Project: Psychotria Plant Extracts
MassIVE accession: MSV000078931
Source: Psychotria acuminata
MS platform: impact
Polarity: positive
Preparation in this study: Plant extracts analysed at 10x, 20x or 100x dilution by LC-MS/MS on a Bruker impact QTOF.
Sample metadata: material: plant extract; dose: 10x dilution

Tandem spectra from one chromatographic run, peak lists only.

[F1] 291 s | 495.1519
> 103.056 9
> 105.070 8
> 107.048 10
> 127.048 11
> 142.088 10
> 146.035 9
> 155.905 8
> 163.038 100
> 164.040 19
> 166.980 10
> 171.066 9
> 179.065 10
> 186.087 9
> 219.072 9
> 235.103 9
> 253.051 9
> 260.141 10
> 273.074 9
> 277.177 8
> 281.054 10
> 281.099 17
> 283.737 8
> 301.189 9
> 307.169 11
> 320.040 9
> 322.141 10
> 332.148 10
> 333.157 9
> 334.084 9
> 343.064 10
> 347.071 18
> 349.067 9
> 364.048 10
> 397.236 11
> 493.163 8
> 495.146 11

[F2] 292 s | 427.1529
> 151.037 24
> 180.068 42
> 181.075 46
> 182.084 25
> 199.082 28
> 207.092 23
> 219.092 28
> 226.075 25
> 232.101 26
> 233.107 97
> 243.091 22
> 244.098 25
> 245.103 31
> 247.119 23
> 257.105 29
> 259.087 55
> 260.096 22
> 261.101 67
> 273.101 24
> 275.117 46
> 279.109 26
> 289.059 31
> 289.098 42
> 290.105 27
> 303.112 29
> 313.096 28
> 331.109 100
> 349.120 28
> 359.101 37
> 363.133 90
> 364.134 32
> 365.114 22
> 379.127 25
> 391.126 43
> 399.158 31
> 409.143 34

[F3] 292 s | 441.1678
> 165.055 47
> 179.065 23
> 180.068 26
> 181.079 41
> 197.074 69
> 199.086 25
> 207.087 30
> 233.105 44
> 247.081 28
> 259.083 28
> 259.124 38
> 261.106 44
> 263.111 29
> 283.085 23
> 289.057 100
> 289.093 100
> 290.063 27
> 290.103 30
> 294.101 23
> 333.084 42
> 345.089 24
> 349.117 47
> 359.099 73
> 363.096 30
> 363.132 59
> 365.117 28
> 373.114 26
> 377.109 42
> 378.114 31
> 391.128 98
> 405.108 28
> 406.115 28
> 409.136 82
> 410.141 47
> 423.123 25
> 423.157 31

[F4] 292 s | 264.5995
> 95.062 23
> 107.049 11
> 118.066 17
> 120.890 12
> 127.043 11
> 127.059 12
> 130.064 18
> 134.064 18
> 138.969 13
> 149.056 13
> 150.056 11
> 152.058 12
> 154.066 52
> 155.029 12
> 155.067 12
> 164.072 57
> 170.065 12
> 176.065 14
> 179.061 16
> 180.069 15
> 181.076 100
> 182.082 37
> 193.058 14
> 195.090 12
> 196.087 12
> 199.085 44
> 200.091 18
> 206.089 16
> 207.095 11
> 208.090 11
> 219.091 17
> 230.091 20
> 232.087 13
> 235.090 14
> 243.100 17
> 258.116 11

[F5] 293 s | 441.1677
> 180.067 36
> 181.074 64
> 182.080 29
> 197.072 54
> 199.087 27
> 206.082 32
> 209.072 24
> 217.072 25
> 219.089 38
> 226.070 23
> 233.106 43
> 234.078 23
> 236.088 23
> 245.109 42
> 259.084 26
> 261.100 29
> 263.082 30
> 271.092 26
> 275.117 42
> 285.106 27
> 289.062 100
> 289.096 86
> 290.103 31
> 291.105 28
> 303.117 41
> 321.090 27
> 331.110 61
> 333.087 37
> 359.102 47
> 363.131 61
> 377.114 36
> 391.130 37
> 392.130 31
> 409.142 49
> 410.142 47
> 423.149 22

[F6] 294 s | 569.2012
> 123.965 6
> 131.089 8
> 144.082 7
> 152.065 6
> 155.084 6
> 156.080 6
> 160.077 100
> 161.079 9
> 178.090 15
> 184.077 14
> 185.084 6
> 198.104 10
> 200.076 6
> 201.059 6
> 202.086 6
> 202.125 8
> 203.079 10
> 203.084 10
> 240.990 6
> 244.043 6
> 245.080 10
> 258.102 6
> 263.101 23
> 264.076 7
> 279.056 7
> 281.096 12
> 293.048 6
> 306.124 6
> 327.090 6
> 343.190 6
> 346.149 9
> 351.032 6
> 355.168 7
> 377.086 7
> 390.219 6
> 456.178 6

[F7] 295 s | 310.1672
> 95.051 3
> 98.977 5
> 106.065 7
> 107.052 3
> 117.042 3
> 120.081 5
> 134.060 9
> 137.046 3
> 137.062 4
> 138.056 9
> 139.061 3
> 140.992 3
> 146.060 3
> 148.047 3
> 150.053 4
> 151.040 6
> 151.061 12
> 155.025 3
> 155.062 3
> 164.071 64
> 165.078 31
> 166.050 42
> 166.086 76
> 167.056 4
> 167.089 7
> 169.023 3
> 172.077 4
> 178.084 4
> 180.079 3
> 196.098 100
> 197.100 19
> 198.089 3
> 198.112 4
> 246.112 3
> 265.103 4
> 280.161 3

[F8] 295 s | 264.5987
> 95.062 20
> 103.055 12
> 107.045 8
> 110.073 9
> 117.044 9
> 117.061 12
> 118.062 8
> 120.058 12
> 121.059 8
> 128.053 11
> 128.878 8
> 128.955 8
> 130.070 17
> 136.046 11
> 149.069 9
> 154.065 60
> 164.072 35
> 169.077 8
> 172.085 8
> 174.065 8
> 177.078 22
> 179.060 35
> 180.069 33
> 181.077 100
> 191.081 10
> 199.089 26
> 204.085 8
> 206.083 12
> 209.069 11
> 234.070 13
> 235.085 15
> 235.124 10
> 249.100 8
> 255.096 11
> 258.121 13
> 259.085 12

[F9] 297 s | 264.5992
> 95.061 36
> 103.058 7
> 104.048 15
> 118.065 9
> 120.052 10
> 128.051 14
> 133.052 11
> 134.058 8
> 136.049 7
> 140.050 8
> 146.059 9
> 153.058 14
> 153.968 7
> 154.065 27
> 155.063 10
> 162.055 10
> 164.072 53
> 166.127 8
> 169.062 10
> 176.066 7
> 179.060 26
> 180.067 54
> 181.076 100
> 182.082 42
> 183.091 19
> 196.088 8
> 199.087 33
> 205.078 12
> 206.084 20
> 207.087 14
> 209.076 7
> 220.091 14
> 227.091 9
> 231.096 9
> 235.084 14
> 256.092 9

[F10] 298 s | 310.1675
> 105.045 3
> 106.066 4
> 109.032 3
> 115.041 3
> 120.082 4
> 122.980 3
> 131.073 3
> 134.058 11
> 135.044 5
> 135.066 4
> 136.078 5
> 138.056 6
> 139.060 3
> 150.056 3
> 151.063 8
> 152.068 3
> 152.105 5
> 158.031 3
> 164.071 46
> 165.077 17
> 166.050 31
> 166.086 82
> 167.086 12
> 168.056 3
> 169.037 4
> 180.068 5
> 181.066 3
> 196.097 100
> 197.102 17
> 202.977 3
> 247.081 3
> 250.115 4
> 273.301 3
> 278.136 4
> 280.154 4
> 310.166 20

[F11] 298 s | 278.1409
> 103.050 6
> 104.048 15
> 113.048 5
> 115.054 4
> 118.021 5
> 119.055 5
> 120.081 5
> 121.064 5
> 122.064 5
> 124.111 5
> 124.986 4
> 126.016 6
> 135.046 9
> 135.065 5
> 136.996 5
> 137.048 6
> 141.051 5
> 142.953 6
> 147.975 5
> 150.058 5
> 152.997 5
> 161.067 4
> 163.040 9
> 164.070 100
> 165.073 8
> 171.084 5
> 178.058 4
> 195.032 5
> 202.011 5
> 207.052 4
> 213.113 6
> 214.227 5
> 217.083 5
> 234.067 4
> 249.144 4
> 278.145 10

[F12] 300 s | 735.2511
> 153.049 6
> 165.057 8
> 169.083 5
> 195.822 4
> 226.075 5
> 266.113 5
> 289.058 5
> 289.097 6
> 293.078 6
> 307.076 4
> 308.089 5
> 313.097 6
> 321.089 6
> 325.107 4
> 331.113 5
> 347.072 10
> 359.104 9
> 360.097 5
> 363.125 6
> 373.106 5
> 375.183 4
> 377.111 14
> 387.202 5
> 391.125 21
> 409.140 22
> 410.137 11
> 411.153 5
> 413.169 5
> 423.177 4
> 474.132 4
> 477.136 100
> 478.135 18
> 479.141 10
> 571.191 16
> 572.190 5
> 724.660 4

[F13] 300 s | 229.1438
> 103.054 13
> 105.031 6
> 105.074 7
> 109.025 10
> 118.062 5
> 124.076 5
> 125.062 6
> 126.047 6
> 127.032 6
> 127.056 22
> 128.063 10
> 131.049 5
> 134.022 6
> 135.038 5
> 139.047 5
> 141.061 7
> 143.067 5
> 145.068 6
> 146.063 6
> 149.059 9
> 153.049 10
> 154.066 63
> 155.071 28
> 156.064 6
> 157.985 6
> 164.070 5
> 170.057 5
> 179.059 16
> 180.066 17
> 181.075 100
> 182.082 14
> 195.062 7
> 199.086 15
> 200.087 6
> 223.805 5
> 229.142 33

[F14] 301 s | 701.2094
> 145.027 15
> 163.040 100
> 164.042 21
> 218.997 7
> 234.114 8
> 237.004 12
> 247.118 12
> 260.131 9
> 261.139 8
> 299.053 8
> 307.075 14
> 313.052 7
> 315.022 7
> 320.150 7
> 321.038 8
> 323.049 7
> 325.092 14
> 331.079 9
> 334.137 10
> 335.133 7
> 345.031 10
> 348.143 8
> 349.048 16
> 349.144 8
> 363.036 30
> 364.038 7
> 381.051 11
> 385.094 7
> 414.121 7
> 474.129 24
> 475.093 9
> 476.100 10
> 477.135 10
> 493.103 23
> 511.107 18
> 655.237 13

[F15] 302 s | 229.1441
> 95.101 9
> 95.868 10
> 97.040 12
> 101.881 11
> 103.058 11
> 103.131 10
> 104.062 10
> 109.034 12
> 115.055 11
> 117.057 18
> 121.068 10
> 127.056 23
> 128.040 9
> 128.056 19
> 131.047 10
> 131.956 15
> 134.852 9
> 135.040 11
> 138.049 11
> 138.128 10
> 141.057 11
> 145.066 9
> 146.060 17
> 149.059 23
> 153.057 14
> 154.066 78
> 155.064 25
> 155.111 10
> 156.073 12
> 165.059 12
> 175.174 10
> 181.077 100
> 182.080 23
> 183.085 10
> 199.087 22
> 205.072 9

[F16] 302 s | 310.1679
> 104.051 4
> 132.041 2
> 134.059 4
> 137.052 2
> 138.054 5
> 150.054 2
> 151.063 7
> 164.070 35
> 165.077 15
> 166.049 24
> 166.086 54
> 167.056 3
> 167.087 8
> 169.041 3
> 181.071 3
> 196.097 100
> 197.101 14
> 223.084 3
> 280.122 4
> 280.155 4
> 310.164 41

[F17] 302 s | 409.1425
> 163.038 20
> 164.068 20
> 180.068 20
> 182.083 65
> 193.077 26
> 196.098 27
> 205.080 20
> 207.085 21
> 217.076 24
> 218.083 35
> 225.015 16
> 227.071 21
> 232.098 21
> 245.080 24
> 246.066 18
> 250.082 20
> 256.102 17
> 257.110 18
> 262.070 23
> 263.076 42
> 273.096 17
> 275.114 19
> 277.095 100
> 285.104 26
> 289.097 16
> 290.105 27
> 313.098 20
> 315.103 24
> 333.120 32
> 363.133 45
> 379.131 18
> 381.143 95
> 382.147 22
> 391.135 43
> 392.126 18
> 409.137 18

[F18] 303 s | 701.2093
> 135.043 5
> 145.029 5
> 163.039 100
> 164.047 10
> 234.110 6
> 237.011 8
> 247.127 6
> 273.030 10
> 287.115 8
> 289.130 9
> 307.078 6
> 315.114 7
> 319.145 6
> 320.152 6
> 325.091 8
> 331.060 6
> 345.021 8
> 347.143 8
> 348.148 8
> 349.048 6
> 349.062 5
> 349.077 7
> 349.148 6
> 363.039 17
> 381.049 31
> 382.052 6
> 384.104 7
> 409.097 7
> 474.125 13
> 475.080 5
> 477.132 6
> 493.093 12
> 494.107 7
> 495.100 5
> 511.109 20
> 512.114 10

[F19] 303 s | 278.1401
> 104.049 10
> 118.067 4
> 132.042 5
> 133.023 4
> 134.058 6
> 135.045 6
> 142.066 7
> 145.027 4
> 163.039 10
> 164.071 100
> 165.074 9
> 166.070 4
> 167.074 4
> 168.082 6
> 169.024 4
> 178.069 4
> 180.959 4
> 192.073 6
> 193.081 5
> 204.068 5
> 205.076 13
> 206.079 6
> 207.091 6
> 211.006 4
> 218.082 5
> 219.092 23
> 220.097 12
> 224.071 4
> 233.071 5
> 242.091 4
> 247.079 4
> 249.067 7
> 263.085 10
> 264.089 34
> 265.087 10
> 278.138 5

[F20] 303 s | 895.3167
> 165.051 4
> 290.106 2
> 331.108 7
> 332.113 2
> 349.118 10
> 350.120 2
> 359.100 5
> 360.102 2
> 363.134 12
> 364.137 4
> 365.113 4
> 377.113 6
> 378.115 2
> 381.143 6
> 383.123 3
> 391.130 10
> 409.135 17
> 410.140 5
> 423.157 3
> 441.165 100
> 442.167 30
> 443.164 3

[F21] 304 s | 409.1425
> 154.055 15
> 154.072 19
> 163.039 18
> 164.069 18
> 170.100 14
> 180.066 31
> 181.078 15
> 182.088 29
> 183.081 15
> 193.081 16
> 209.059 17
> 218.083 21
> 219.091 17
> 237.075 15
> 240.090 20
> 243.092 23
> 247.086 16
> 250.085 17
> 258.117 23
> 259.086 18
> 263.083 51
> 265.093 17
> 276.097 19
> 277.096 100
> 278.100 31
> 307.144 15
> 313.095 30
> 315.113 26
> 331.110 15
> 333.130 19
> 363.138 38
> 381.144 84
> 382.152 22
> 391.128 59
> 392.130 16
> 409.144 24

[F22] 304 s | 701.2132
> 152.985 7
> 163.040 100
> 164.041 15
> 201.007 7
> 218.994 9
> 235.114 9
> 237.005 9
> 259.122 9
> 306.124 9
> 315.116 10
> 319.145 19
> 320.150 14
> 325.093 13
> 326.099 8
> 329.121 7
> 333.123 9
> 347.138 14
> 348.148 30
> 349.054 7
> 349.153 17
> 363.037 25
> 365.057 7
> 381.052 28
> 382.059 16
> 384.109 7
> 414.104 8
> 474.122 29
> 475.106 10
> 493.095 10
> 511.114 15
> 527.183 10
> 655.225 16
> 656.235 7
> 657.240 7
> 673.145 7
> 699.227 12

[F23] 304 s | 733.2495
> 145.050 5
> 165.055 15
> 209.074 7
> 226.072 9
> 227.080 6
> 278.137 9
> 279.110 11
> 289.058 8
> 307.086 7
> 323.098 8
> 324.092 6
> 325.089 6
> 331.107 12
> 335.166 6
> 347.074 6
> 359.099 21
> 360.098 7
> 363.133 15
> 373.125 9
> 377.111 42
> 378.117 10
> 391.128 73
> 392.133 14
> 409.138 59
> 410.140 13
> 413.167 11
> 477.136 100
> 478.144 15
> 521.164 6
> 553.183 7
> 557.183 10
> 559.163 5
> 571.190 49
> 572.192 17
> 573.189 8
> 575.214 5

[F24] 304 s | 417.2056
> 108.926 10
> 112.093 13
> 117.085 12
> 124.129 10
> 132.082 9
> 134.949 12
> 142.096 13
> 143.073 11
> 144.081 100
> 145.037 11
> 160.076 14
> 160.120 10
> 164.071 10
> 168.081 16
> 171.095 10
> 177.058 12
> 182.100 18
> 192.080 10
> 193.084 9
> 205.109 10
> 207.066 10
> 209.093 10
> 219.102 9
> 221.118 12
> 222.126 10
> 223.091 12
> 235.100 10
> 235.117 12
> 245.099 11
> 250.137 10
> 296.120 14
> 307.144 20
> 338.080 10
> 356.146 28
> 368.149 11
> 385.164 17

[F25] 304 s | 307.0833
> 101.942 11
> 105.873 8
> 114.089 8
> 117.074 14
> 124.872 9
> 131.910 9
> 134.061 12
> 135.043 14
> 137.046 9
> 138.089 8
> 141.058 10
> 143.073 12
> 143.974 8
> 144.080 45
> 145.033 17
> 145.090 17
> 146.054 8
> 148.959 9
> 150.045 8
> 151.059 15
> 163.038 35
> 164.071 100
> 165.076 31
> 165.106 8
> 165.811 8
> 165.997 8
> 166.049 28
> 166.086 74
> 180.066 8
> 196.098 98
> 231.111 9
> 261.137 9
> 263.116 8
> 272.059 8
> 275.134 8
> 278.141 9

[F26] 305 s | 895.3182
> 163.041 4
> 165.055 6
> 261.104 3
> 303.114 3
> 313.092 2
> 321.126 4
> 331.107 8
> 332.105 3
> 333.087 3
> 341.093 2
> 349.117 10
> 350.121 3
> 351.090 3
> 359.103 10
> 363.039 2
> 363.132 16
> 364.137 2
> 365.113 6
> 373.114 3
> 377.112 9
> 378.118 4
> 379.125 8
> 380.133 3
> 381.143 6
> 382.152 4
> 383.124 11
> 384.122 4
> 391.129 17
> 392.132 6
> 409.140 22
> 410.141 6
> 423.156 3
> 441.165 100
> 442.167 25
> 443.171 8
> 571.187 3

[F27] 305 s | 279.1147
> 130.061 4
> 139.009 7
> 146.880 5
> 154.062 8
> 155.067 5
> 158.073 5
> 163.041 7
> 164.070 16
> 165.071 5
> 167.073 6
> 168.081 5
> 177.066 5
> 178.062 7
> 179.087 4
> 180.075 4
> 193.082 7
> 205.074 7
> 206.077 8
> 207.088 10
> 209.073 5
> 219.093 42
> 220.098 19
> 221.102 4
> 222.077 5
> 225.073 6
> 232.104 9
> 233.071 5
> 235.091 4
> 247.076 9
> 249.064 8
> 252.094 6
> 263.083 11
> 264.087 50
> 265.093 11
> 277.099 8
> 279.113 100

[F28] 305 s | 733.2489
> 163.041 7
> 164.042 4
> 165.057 5
> 199.079 4
> 209.070 4
> 226.070 5
> 270.113 5
> 279.111 10
> 289.058 7
> 289.099 4
> 290.063 5
> 307.110 4
> 314.106 4
> 325.094 4
> 331.113 4
> 339.094 6
> 340.105 4
> 347.073 6
> 359.100 13
> 360.106 6
> 363.138 5
> 377.112 23
> 378.117 7
> 391.131 25
> 392.129 7
> 409.139 53
> 410.142 11
> 477.136 100
> 478.141 27
> 479.143 6
> 527.177 3
> 553.179 3
> 571.191 20
> 572.191 6
> 701.215 4
> 731.231 3

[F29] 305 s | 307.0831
> 96.929 7
> 99.086 8
> 100.963 8
> 118.071 10
> 118.142 7
> 122.013 7
> 122.059 7
> 134.059 14
> 135.043 23
> 137.045 7
> 143.073 17
> 144.082 69
> 145.082 18
> 147.042 7
> 150.050 7
> 151.067 12
> 152.068 8
> 155.058 11
> 163.042 11
> 163.068 7
> 164.071 89
> 165.079 26
> 166.051 29
> 166.087 98
> 176.013 7
> 176.140 8
> 178.087 7
> 179.099 7
> 183.155 9
> 194.032 7
> 196.095 100
> 199.088 7
> 208.127 10
> 236.090 9
> 278.139 8
> 280.160 7

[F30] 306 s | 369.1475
> 107.972 5
> 115.052 7
> 118.065 33
> 126.079 5
> 128.060 9
> 130.066 9
> 142.065 21
> 143.073 25
> 144.040 6
> 144.081 68
> 145.025 6
> 145.086 8
> 146.060 100
> 147.064 13
> 160.076 11
> 165.077 5
> 167.060 7
> 168.084 7
> 170.059 19
> 170.095 11
> 172.062 5
> 178.085 8
> 182.080 43
> 183.082 9
> 188.072 60
> 189.072 11
> 194.096 6
> 220.102 5
> 223.126 5
> 225.135 7
> 235.125 5
> 250.113 6
> 276.105 5
> 309.126 7
> 333.147 7
> 349.123 5

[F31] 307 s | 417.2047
> 118.157 8
> 130.068 10
> 137.087 7
> 143.074 12
> 144.081 100
> 145.087 21
> 152.072 7
> 156.078 28
> 164.076 9
> 167.072 11
> 177.087 8
> 180.072 10
> 181.089 9
> 183.098 8
> 190.089 9
> 193.971 8
> 206.094 13
> 222.126 23
> 223.120 16
> 232.114 8
> 238.123 11
> 239.121 8
> 250.131 9
> 252.113 9
> 263.113 9
> 267.142 9
> 279.095 10
> 307.145 28
> 325.152 9
> 338.147 8
> 356.152 21
> 367.163 9
> 368.148 12
> 385.177 11
> 386.156 11
> 417.204 10

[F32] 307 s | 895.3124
> 163.038 6
> 165.055 5
> 226.074 2
> 227.082 5
> 289.091 2
> 331.106 6
> 332.108 2
> 349.118 13
> 350.121 3
> 351.099 3
> 359.100 7
> 360.106 3
> 363.132 11
> 364.132 5
> 365.113 5
> 366.112 2
> 373.116 3
> 377.112 11
> 378.112 4
> 381.143 6
> 383.126 7
> 384.119 2
> 391.128 16
> 392.133 4
> 409.137 14
> 410.143 5
> 411.153 2
> 423.149 3
> 441.165 100
> 442.166 22
> 443.172 5
> 477.139 3
> 571.183 3
> 733.213 3

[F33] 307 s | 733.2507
> 111.059 6
> 137.015 5
> 163.037 10
> 168.080 5
> 204.070 6
> 206.079 6
> 209.075 10
> 216.092 9
> 237.070 7
> 265.047 6
> 278.103 6
> 279.112 11
> 281.158 6
> 289.052 13
> 307.087 10
> 315.120 6
> 315.194 6
> 319.681 7
> 347.075 17
> 360.111 8
> 368.199 5
> 377.116 10
> 391.126 15
> 392.123 10
> 400.141 6
> 409.136 31
> 410.143 13
> 432.199 5
> 477.136 100
> 478.139 13
> 479.143 6
> 557.197 7
> 559.174 8
> 570.975 6
> 571.192 15
> 572.197 7

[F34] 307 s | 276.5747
> 117.032 11
> 135.044 25
> 135.850 12
> 135.975 11
> 139.010 15
> 141.070 11
> 142.839 13
> 148.062 13
> 149.071 12
> 154.064 11
> 164.074 12
> 167.070 12
> 177.077 10
> 179.062 16
> 182.063 12
> 190.006 11
> 199.111 10
> 201.014 11
> 203.071 12
> 204.071 12
> 204.970 10
> 205.072 30
> 206.084 14
> 206.989 14
> 207.098 12
> 216.863 11
> 217.082 15
> 219.093 44
> 222.084 11
> 235.090 17
> 250.066 11
> 252.855 10
> 260.074 10
> 263.109 11
> 264.090 100
> 265.107 12

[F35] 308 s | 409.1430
> 180.069 23
> 181.076 21
> 182.084 42
> 206.087 15
> 217.078 22
> 218.086 22
> 219.092 21
> 230.098 14
> 233.071 17
> 233.105 18
> 235.084 16
> 240.086 13
> 250.081 23
> 257.107 22
> 261.067 29
> 262.075 15
> 263.081 35
> 265.093 15
> 269.106 14
> 277.097 94
> 278.102 24
> 285.101 28
> 286.103 14
> 289.058 21
> 289.094 34
> 290.106 17
> 313.096 35
> 316.120 14
> 331.108 15
> 359.101 16
> 363.136 41
> 364.136 18
> 381.141 100
> 382.144 50
> 391.128 55
> 409.138 29

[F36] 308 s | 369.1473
> 103.056 12
> 117.065 12
> 118.063 34
> 132.095 9
> 142.065 19
> 143.073 27
> 144.081 59
> 145.083 19
> 146.060 100
> 147.056 10
> 152.033 13
> 161.082 16
> 163.037 15
> 164.063 12
> 170.059 25
> 170.098 20
> 171.100 12
> 172.088 10
> 180.076 17
> 181.082 9
> 182.080 27
> 184.103 12
> 188.073 52
> 194.102 10
> 207.082 12
> 208.091 12
> 221.105 22
> 222.112 10
> 223.124 33
> 237.108 12
> 249.140 20
> 251.148 12
> 291.149 12
> 323.180 14
> 336.157 10
> 351.166 12

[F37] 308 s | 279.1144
> 98.975 11
> 117.037 16
> 128.048 11
> 128.118 11
> 135.044 25
> 142.058 11
> 143.071 21
> 150.057 16
> 150.853 11
> 154.065 18
> 163.042 28
> 164.067 14
> 168.082 16
> 169.014 15
> 169.082 13
> 178.079 19
> 179.056 17
> 183.123 11
> 191.070 18
> 192.076 15
> 205.076 30
> 206.083 11
> 207.093 12
> 209.072 16
> 213.072 12
> 218.084 25
> 219.091 80
> 220.093 42
> 234.076 17
> 235.079 23
> 253.102 12
> 257.107 15
> 263.082 19
> 264.090 100
> 265.094 41
> 277.096 30

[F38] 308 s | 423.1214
> 165.054 25
> 180.065 28
> 181.076 32
> 182.083 35
> 205.077 17
> 206.085 15
> 207.091 16
> 209.072 20
> 219.095 21
> 233.071 21
> 233.108 18
> 240.089 16
> 243.092 20
> 245.106 23
> 248.093 19
> 259.087 21
> 261.065 25
> 261.100 21
> 262.077 16
> 263.079 17
> 275.119 17
> 289.060 51
> 289.094 24
> 290.072 20
> 313.090 16
> 319.108 18
> 329.092 19
> 331.103 15
> 345.082 18
> 359.103 31
> 363.127 23
> 373.080 31
> 377.112 31
> 391.127 36
> 397.137 33
> 405.104 100

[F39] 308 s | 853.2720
> 121.025 39
> 123.050 11
> 163.045 11
> 166.056 11
> 195.084 12
> 226.069 23
> 251.161 13
> 265.074 19
> 269.317 12
> 275.156 12
> 283.085 12
> 283.150 11
> 289.060 26
> 322.086 12
> 334.139 20
> 349.151 12
> 352.158 26
> 359.099 41
> 360.110 16
> 367.043 12
> 377.111 55
> 378.116 18
> 381.153 15
> 385.173 17
> 391.125 78
> 392.132 29
> 393.133 17
> 401.209 15
> 403.172 16
> 409.136 100
> 410.139 42
> 441.165 18
> 691.207 31
> 692.212 28
> 807.987 16
> 836.259 12

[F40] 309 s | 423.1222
> 180.068 17
> 181.075 37
> 182.083 30
> 209.071 19
> 233.106 21
> 235.087 16
> 245.105 22
> 247.087 20
> 248.091 16
> 256.093 16
> 261.101 21
> 263.083 18
> 271.086 19
> 273.102 16
> 277.101 15
> 289.060 53
> 289.096 51
> 290.072 18
> 301.094 20
> 313.097 18
> 319.107 28
> 327.079 22
> 331.107 26
> 347.098 16
> 359.102 31
> 363.132 17
> 373.082 34
> 375.096 19
> 377.110 32
> 379.127 17
> 391.128 21
> 395.120 19
> 397.139 46
> 405.107 100
> 406.107 21
> 407.121 18
